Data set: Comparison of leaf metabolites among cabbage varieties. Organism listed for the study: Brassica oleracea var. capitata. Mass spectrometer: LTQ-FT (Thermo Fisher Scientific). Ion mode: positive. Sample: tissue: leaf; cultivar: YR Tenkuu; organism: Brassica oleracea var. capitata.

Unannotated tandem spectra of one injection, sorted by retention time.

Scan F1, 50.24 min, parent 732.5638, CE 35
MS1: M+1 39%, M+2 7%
570.322 ... 1000
611.140 ... 52

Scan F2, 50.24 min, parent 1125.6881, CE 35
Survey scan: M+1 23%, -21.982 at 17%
996.591 ... 66
1039.623 ... 40
1066.615 ... 412
1067.635 ... 1000
1106.748 ... 91
1107.653 ... 247

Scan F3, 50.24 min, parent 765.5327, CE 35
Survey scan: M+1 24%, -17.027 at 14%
485.438 ... 318
539.446 ... 300
540.447 ... 331
585.433 ... 399
586.484 ... 1000
636.509 ... 437
653.513 ... 985
655.444 ... 335
667.450 ... 409
747.443 ... 867

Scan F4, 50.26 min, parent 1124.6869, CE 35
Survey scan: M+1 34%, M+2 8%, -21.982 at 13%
994.620 ... 67
995.610 ... 66
1065.643 ... 739
1066.595 ... 1000
1105.657 ... 158
1106.671 ... 266

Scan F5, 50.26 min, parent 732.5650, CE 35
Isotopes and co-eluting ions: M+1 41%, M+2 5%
552.486 ... 118
569.877 ... 167
570.478 ... 1000

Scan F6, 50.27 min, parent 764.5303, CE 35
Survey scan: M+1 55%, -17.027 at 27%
307.337 ... 70
337.352 ... 72
567.407 ... 180
585.539 ... 1000
651.346 ... 286
652.289 ... 155
723.372 ... 55
729.365 ... 240
745.214 ... 58
746.233 ... 160

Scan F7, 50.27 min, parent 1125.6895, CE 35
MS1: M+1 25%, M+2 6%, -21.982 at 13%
996.614 ... 72
1066.529 ... 428
1067.634 ... 1000
1106.654 ... 71
1107.752 ... 275

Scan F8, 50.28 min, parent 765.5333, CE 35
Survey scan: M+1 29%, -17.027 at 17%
334.902 ... 121
484.422 ... 225
517.491 ... 174
586.436 ... 440
635.520 ... 175
653.460 ... 1000
655.546 ... 205
667.420 ... 128
679.862 ... 141
747.560 ... 328

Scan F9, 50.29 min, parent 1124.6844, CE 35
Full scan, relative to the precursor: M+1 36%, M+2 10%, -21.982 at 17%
994.572 ... 44
995.577 ... 77
1065.649 ... 509
1066.614 ... 1000
1105.641 ... 106
1106.655 ... 258

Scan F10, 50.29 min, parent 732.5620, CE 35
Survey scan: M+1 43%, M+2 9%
552.374 ... 87
570.461 ... 1000
714.600 ... 46

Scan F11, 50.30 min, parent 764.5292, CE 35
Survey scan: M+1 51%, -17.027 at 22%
473.263 ... 75
539.453 ... 77
567.486 ... 184
585.445 ... 1000
634.661 ... 78
651.219 ... 122
652.588 ... 407
729.574 ... 127
745.324 ... 102
746.032 ... 109

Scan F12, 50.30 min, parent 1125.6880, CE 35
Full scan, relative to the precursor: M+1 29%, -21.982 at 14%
995.623 ... 57
1066.602 ... 1000
1067.617 ... 566
1106.628 ... 203
1107.648 ... 155
